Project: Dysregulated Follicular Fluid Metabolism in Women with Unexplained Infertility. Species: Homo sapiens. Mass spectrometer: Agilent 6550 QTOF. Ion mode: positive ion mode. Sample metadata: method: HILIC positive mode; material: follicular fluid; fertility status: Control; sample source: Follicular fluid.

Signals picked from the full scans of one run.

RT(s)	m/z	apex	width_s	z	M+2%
484	218.2168	1.3e3	18	-	-
484	417.1750	1.0e3	47	-	-
487	202.0689	8.3e3	21	-	-
487	351.1743	6.1e3	36	-	-
487	144.0637	4.4e3	25	-	-
487	186.0728	4.1e3	25	-	-
487	276.1005	3.6e3	59	-	-
487	527.1533	2.2e3	15	-	-
487	198.0752	1.8e3	21	-	-
487	313.1402	1.5e3	139	-	-
487	200.0908	1.5e3	15	-	-
487	141.1005	1.1e3	14	-	-
490	202.1054	4.2e3	28	-	-
490	100.0763	3.5e3	162	-	-
490	210.1324	2.8e3	136	-	-
490	253.1615	1.8e3	521	-	-
490	247.1636	1.8e3	157	-	-
490	132.0524	1.6e3	40	-	-
490	211.1505	1.5e3	43	-	-
490	146.0894	1.4e3	36	-	-
490	404.8433	1.3e3	21	-	-
490	312.1082	1.3e3	40	-	-
490	413.2596	1.1e3	18	-	-
495	276.1418	5.1e3	145	-	-
495	196.0584	4.6e3	18	-	-
495	133.0595	3.7e3	33	-	-
495	174.0850	3.4e3	122	-	-
495	344.1629	2.5e3	144	-	-
495	215.0993	2.4e3	26	-	-
495	242.1241	2.1e3	40	-	-
495	122.0589	2.1e3	47	-	-
495	214.0690	2.0e3	32	-	-
495	325.1770	1.8e3	386	-	-
495	293.1840	1.0e3	25	-	-
498	194.0426	6.4e3	25	-	-
498	254.1092	4.6e3	14	-	-
498	172.0582	3.4e3	28	-	-
498	197.0926	3.2e3	21	-	-
498	367.2031	3.1e3	29	-	-
498	302.1326	2.7e3	14	-	-
498	152.0697	2.6e3	62	-	-
498	150.0561	2.2e3	135	-	-
498	361.1582	2.0e3	17	-	-
498	392.1998	1.9e3	31	-	-
498	349.1562	1.8e3	46	-	-
498	225.1291	1.2e3	29	-	-
498	199.1521	1.2e3	38	-	-
498	496.2705	1.2e3	28	-	-
498	231.1426	1.1e3	29	-	-
501	223.0723	7.1e3	21	-	-
501	303.1638	4.7e3	28	-	-
501	172.1064	4.2e3	14	-	-
501	261.1423	4.2e3	17	-	-
501	101.0698	4.0e3	142	-	-
501	129.0642	4.0e3	25	-	-
501	379.1976	3.8e3	150	-	-
501	451.2189	3.1e3	139	-	-
501	419.1913	3.1e3	150	-	-
501	482.2592	2.9e3	150	-	-
501	256.1192	2.8e3	57	-	-
501	166.0500	2.8e3	21	-	-
501	407.2262	2.7e3	133	-	-
501	432.1820	2.4e3	145	-	-
501	120.0445	2.3e3	17	-	-
501	398.2066	2.1e3	99	-	-
501	440.2363	2.0e3	95	-	-
501	495.2632	1.8e3	139	-	-
501	510.2553	1.7e3	145	-	-
501	553.2957	1.6e3	140	-	-
501	462.2670	1.4e3	86	-	-
505	382.0323	6.7e3	14	-	-
505	435.2212	5.8e3	21	-	-
505	360.0408	5.6e3	14	-	-
505	280.0322	5.5e3	14	-	-
505	310.0933	4.2e3	22	-	-
505	173.0895	3.9e3	14	-	-
505	530.0099	3.6e3	14	-	-
505	144.1003	3.3e3	123	-	-
505	155.0796	2.8e3	29	-	-
505	138.0538	2.5e3	149	-	-
505	169.0596	2.1e3	133	-	-
505	406.1531	2.0e3	28	-	-
505	508.2750	1.8e3	153	-	-
505	478.2284	1.7e3	132	-	-
505	381.2129	1.6e3	95	-	-
505	408.2010	1.6e3	29	-	-
505	344.2055	1.6e3	19	-	-
505	219.0814	1.5e3	36	-	-
505	327.1709	1.4e3	34	-	-
505	547.2855	1.2e3	122	-	-
505	128.1162	1.2e3	39	-	-
508	257.1581	5.7e3	15	-	-
508	441.1426	4.9e3	15	-	-
508	391.1670	4.6e3	15	-	-
508	292.0822	4.0e3	22	-	-
508	244.0616	3.2e3	22	-	-
508	228.0915	2.9e3	15	-	-
508	156.1102	2.7e3	101	-	-
508	216.1218	1.8e3	64	-	-
508	109.0747	1.5e3	341	-	-
508	363.1718	1.5e3	122	-	-
508	304.2963	1.2e3	105	-	-
508	329.1432	1.2e3	33	-	-
512	328.1355	4.8e3	131	-	-
512	168.1102	1.8e3	27	-	-
512	359.1509	1.7e3	15	-	-
512	143.1521	1.3e3	34	-	-
512	185.1349	1.2e3	26	-	-
516	576.1661	4.9e3	18	-	-
516	353.1887	4.1e3	129	-	-
516	127.0485	3.4e3	18	-	-
516	299.0517	3.2e3	24	-	-
516	720.7394	2.3e3	169	-	-
516	566.5642	1.8e3	119	-	-
516	407.1623	1.6e3	15	-	-
516	333.1800	1.6e3	18	-	-
516	423.1659	1.3e3	140	-	-
516	556.8102	1.2e3	141	-	-
516	180.1016	1.1e3	32	-	-
519	480.8264	5.6e3	154	-	-
519	147.1108	4.3e3	112	-	-
519	120.0793	4.0e3	154	-	-
519	634.4462	1.3e3	67	-	-
519	449.2398	1.0e3	94	-	-
524	458.8433	5.0e3	288	-	-
524	367.1462	4.2e3	78	-	-
524	360.8681	3.8e3	207	-	-
524	355.9304	3.2e3	80	-	-
524	538.5331	2.4e3	122	-	-
524	349.1349	2.3e3	53	-	-
524	168.0734	2.2e3	139	-	-
524	115.0854	2.1e3	476	-	-
524	622.7728	1.9e3	186	-	-
524	302.3019	1.1e3	16	-	-
524	172.1504	1.1e3	108	-	-
527	502.8157	3.6e3	154	-	-
527	600.7875	3.0e3	162	-	-
527	285.0820	2.7e3	47	-	-
527	241.1247	2.3e3	103	-	-
527	272.9663	2.1e3	119	-	-
527	404.8430	1.8e3	133	-	-
527	814.6241	1.6e3	90	-	-
527	246.2397	1.3e3	31	-	-
527	576.9204	1.1e3	32	-	-
532	441.2930	1.6e3	119	-	-
532	243.1045	1.6e3	17	-	-
532	148.1107	1.6e3	400	-	-
532	294.1052	1.5e3	49	-	-
535	353.9323	8.3e3	68	-	-
535	184.0952	6.3e3	28	-	-
535	537.5297	6.3e3	125	-	-
535	184.0692	5.0e3	16	-	-
535	160.1071	1.6e3	122	-	-
535	526.4263	1.4e3	200	-	-
535	243.2849	1.3e3	73	-	-
535	170.1238	1.3e3	112	-	-
535	107.0586	1.3e3	17	-	-
535	142.0949	1.3e3	39	-	-
535	227.1177	1.3e3	28	-	-
535	474.2329	1.2e3	49	-	-
535	477.2536	1.1e3	48	-	-
540	278.1184	6.5e3	32	-	-
540	190.0951	6.4e3	33	-	-
540	565.5607	3.9e3	125	-	-
540	202.2253	1.9e3	130	-	-
540	413.2610	1.5e3	87	-	-
540	347.1211	1.3e3	53	-	-
540	366.0840	1.3e3	24	-	-
540	171.0740	9.9e2	24	-	-
543	256.1253	7.8e3	33	-	-
543	282.1097	7.4e3	29	-	-
543	159.1111	4.8e3	131	-	-
543	152.0779	3.3e3	33	-	-
543	663.4475	2.3e3	133	-	-
543	422.0995	1.8e3	29	-	-
543	570.4516	1.5e3	119	-	-
543	183.1103	1.2e3	24	-	-
548	333.1058	4.8e3	145	-	-
548	309.1792	3.7e3	79	-	-
548	284.9918	2.3e3	16	-	-
548	231.0787	1.3e3	27	-	-
548	225.1311	1.2e3	49	-	-
548	816.6330	1.2e3	166	-	-
551	233.1209	3.0e3	83	-	-
551	244.8937	2.5e3	187	-	-
551	449.0727	1.8e3	166	-	-
551	268.1545	1.6e3	51	-	-
551	424.8173	1.4e3	125	-	-
551	193.1168	1.4e3	79	-	-
551	614.4774	1.1e3	173	-	-
556	370.1466	2.1e3	17	-	-
556	348.1910	1.6e3	145	-	-
556	121.0755	1.4e3	87	-	-
559	335.1776	2.6e3	425	-	-
559	176.0995	1.8e3	29	-	-
559	616.3621	1.7e3	17	-	-
559	367.1968	1.7e3	49	-	-
559	401.1810	1.5e3	112	-	-
559	197.1365	1.3e3	26	-	-
559	150.0586	1.2e3	33	-	-
559	522.7873	1.1e3	37	-	-
559	284.8849	1.1e3	41	-	-
565	427.0909	3.4e3	153	-	-
565	223.9743	3.3e3	77	-	-
565	564.1657	3.1e3	20	-	-
565	299.1455	2.9e3	149	-	-
565	380.2154	2.2e3	105	-	-
565	293.1122	2.0e3	57	-	-
565	456.9614	1.8e3	266	-	-
568	265.0005	5.8e3	77	-	-
568	246.1312	5.6e3	37	1	-
568	494.2594	5.4e3	153	-	-
568	159.0884	2.9e3	33	-	-
568	110.0588	2.7e3	64	-	-
568	236.0917	2.3e3	172	-	-
568	578.7978	1.8e3	233	-	-
568	698.7543	1.7e3	150	-	-
568	170.0581	1.6e3	40	-	-
568	396.0825	1.5e3	87	-	-
568	203.0805	1.5e3	65	-	-
568	324.1911	1.4e3	53	-	-
568	114.0636	1.4e3	99	-	-
568	406.1531	1.3e3	79	-	-
568	664.4518	1.3e3	94	-	-
568	144.0780	1.2e3	57	-	-
568	434.2389	1.1e3	41	-	-
568	434.2082	1.0e3	44	-	-
572	188.0899	8.0e3	47	-	-
572	362.1702	4.7e3	158	-	-
572	437.2018	2.8e3	149	-	-
572	287.0519	2.3e3	124	-	-
572	219.0840	2.0e3	121	-	-
572	127.0714	2.0e3	152	-	-
572	398.2078	1.8e3	72	-	-
572	341.1356	1.6e3	136	-	-
572	269.1115	1.6e3	37	-	-
572	135.0775	1.2e3	34	-	-
572	157.1364	1.2e3	50	-	-
572	282.1503	1.2e3	53	-	-
572	349.1569	1.2e3	33	-	-
576	346.1394	7.6e3	75	-	-
576	425.2034	7.2e3	150	-	-
576	289.1187	7.0e3	804	1	-
576	340.1873	3.1e3	99	-	-
576	278.1023	2.0e3	59	-	-
576	333.1783	1.7e3	162	-	-
576	325.1431	1.6e3	33	-	-
576	357.1644	1.6e3	139	-	-
576	451.2524	1.3e3	55	-	-
576	305.1139	1.3e3	54	-	-
576	496.3343	1.1e3	38	-	-
576	772.6048	1.0e3	124	-	-
581	247.1070	6.2e3	108	-	-
581	246.0796	3.1e3	56	-	-
581	276.9692	2.6e3	200	-	-
581	355.0139	1.8e3	237	-	-
581	490.2642	1.6e3	87	-	-
581	431.1909	1.6e3	61	-	-
581	327.1709	1.5e3	33	-	-
581	454.2636	1.5e3	58	-	-
581	309.0941	1.4e3	195	-	-
581	447.2236	1.0e3	29	-	-
585	380.1817	7.6e3	153	-	-
585	105.9522	4.5e3	199	-	-
585	246.0769	3.3e3	158	-	-
585	229.0961	2.7e3	79	-	-
585	361.1489	1.6e3	33	-	-
585	465.2373	1.5e3	115	-	-
585	257.0926	1.4e3	50	-	-
585	309.0264	1.4e3	50	-	-
585	224.0899	1.4e3	58	-	-
585	251.9865	1.2e3	42	-	-
585	340.1516	1.2e3	93	-	-
585	409.2418	1.0e3	42	-	-
585	410.2152	1.0e3	37	-	-
589	146.9781	8.4e3	195	-	-
589	318.1878	4.8e3	20	-	-
589	188.0688	3.4e3	115	-	-
589	460.3283	2.4e3	134	2	-
589	496.2418	2.2e3	151	-	-
589	152.0508	2.0e3	159	-	-
589	307.1279	1.8e3	137	-	-
589	337.2114	1.7e3	432	-	-
589	303.1337	1.6e3	90	-	-
589	145.0970	1.5e3	180	-	-
589	162.0582	1.4e3	24	-	-
589	576.9210	1.3e3	82	-	-
589	172.0577	1.1e3	47	-	-
589	404.1435	1.1e3	69	-	-
589	611.2821	9.8e2	26	-	-
592	276.1042	5.9e3	83	-	-
592	313.0350	2.9e3	119	-	-
592	187.1052	2.6e3	74	-	-
592	290.0697	1.9e3	59	-	-
592	361.1030	1.4e3	101	-	-
592	453.2385	1.3e3	62	-	-
592	369.2126	1.3e3	42	-	-
592	363.2029	1.2e3	41	-	-
592	173.1289	1.1e3	84	-	-
592	488.3893	1.1e3	54	-	-
592	860.6586	1.1e3	94	-	-
598	294.1511	6.5e3	39	-	-
598	214.0911	4.3e3	148	-	-
598	338.3380	3.7e3	134	-	-
598	132.0624	3.2e3	84	-	-
598	153.0643	2.8e3	328	-	-
598	417.1752	2.0e3	72	-	-
598	452.1873	1.8e3	20	-	-
598	347.1395	1.7e3	87	-	-
598	312.1617	1.5e3	497	-	-
598	417.2113	1.5e3	145	-	-
598	384.1114	1.5e3	85	-	-
598	440.2476	1.5e3	66	-	-
598	263.0765	1.3e3	56	-	-
598	500.8035	1.3e3	205	-	-
598	211.1501	1.2e3	60	-	-
601	205.0699	5.8e3	145	-	-
601	381.1844	2.1e3	143	-	-
601	271.1000	1.8e3	215	-	-
601	255.0324	1.3e3	60	-	-
601	327.2497	1.2e3	60	-	-
601	132.0997	1.2e3	23	-	-
601	722.7195	1.2e3	47	-	-
601	115.0526	1.1e3	63	-	-
601	690.8615	1.1e3	43	-	-
601	474.2324	1.0e3	26	-	-
606	391.2799	2.9e3	145	-	-
606	199.0710	2.4e3	17	-	-
606	610.7452	1.4e3	171	-	-
606	436.1874	1.2e3	132	-	-
606	324.9248	9.8e2	43	-	-
609	518.7854	2.0e3	178	-	-
609	241.0795	1.9e3	20	-	-
609	318.9014	1.4e3	239	-	-
609	834.6891	1.3e3	84	-	-
609	377.1121	1.2e3	51	-	-
609	734.7071	9.1e2	111	-	-
615	173.0614	2.9e3	85	-	-
615	205.0855	2.7e3	43	-	-
615	114.1082	1.7e3	39	-	-
615	191.0124	1.6e3	104	-	-
615	784.7128	1.4e3	205	-	-
615	570.4519	1.1e3	43	-	-
619	474.8200	7.4e3	208	-	-
619	419.3113	5.5e3	126	1	-
619	616.7595	4.3e3	150	-	-
619	390.9228	3.3e3	298	-	-
619	736.7144	2.9e3	150	-	-
619	374.9456	2.9e3	387	-	-
619	398.8302	2.5e3	229	-	-
619	284.8853	1.0e3	26	-	-
619	236.9259	1.0e3	34	-	-
619	392.2830	9.7e2	30	-	-
624	594.7753	4.0e3	156	-	-
624	316.9039	3.9e3	533	-	-
624	338.8860	3.5e3	532	-	-
624	163.0408	3.2e3	94	-	-
624	714.7296	2.7e3	183	-	-
624	708.7199	2.0e3	179	-	-
624	812.7059	1.8e3	130	-	-
624	926.6515	1.3e3	110	-	-
624	632.7288	1.1e3	52	-	-
624	392.8180	8.5e2	26	-	-
627	262.9041	7.6e3	231	-	-
627	131.0141	7.5e3	73	-	-
627	496.8022	7.1e3	188	-	-
627	151.0400	4.9e3	99	-	-
627	133.0296	4.6e3	115	-	-
627	119.0144	4.1e3	89	-	-
627	396.9268	2.3e3	296	-	-
627	200.0713	2.0e3	91	-	-
627	512.7734	1.2e3	115	-	-
627	910.6779	1.2e3	18	-	-
627	482.4002	1.1e3	43	-	-
627	638.7408	1.1e3	60	-	-
627	700.7370	8.9e2	26	-	-
632	161.0601	7.5e3	98	-	-
632	572.7924	4.9e3	221	-	-
632	256.8869	4.4e3	221	-	-
632	147.0468	3.8e3	81	-	-
632	692.7477	3.4e3	164	-	-
632	176.9596	3.3e3	74	-	-
632	402.2086	3.0e3	26	-	-
632	253.0122	2.6e3	341	-	-
632	193.0518	2.3e3	68	-	-
632	219.1012	2.1e3	56	-	-
632	135.0489	1.9e3	260	-	-
632	550.8084	1.8e3	406	-	-
632	132.9710	1.8e3	112	-	-
632	145.0295	1.8e3	53	-	-
632	730.7006	1.6e3	166	-	-
632	416.8761	1.5e3	273	-	-
632	103.0194	1.5e3	53	-	-
632	201.1207	1.2e3	21	-	-
632	932.6634	1.1e3	39	-	-
632	428.8702	1.0e3	21	-	-
632	636.7343	8.4e2	26	-	-
636	452.8386	7.6e3	320	-	-
636	530.0984	3.7e3	35	1	-
636	670.7662	2.1e3	328	-	-
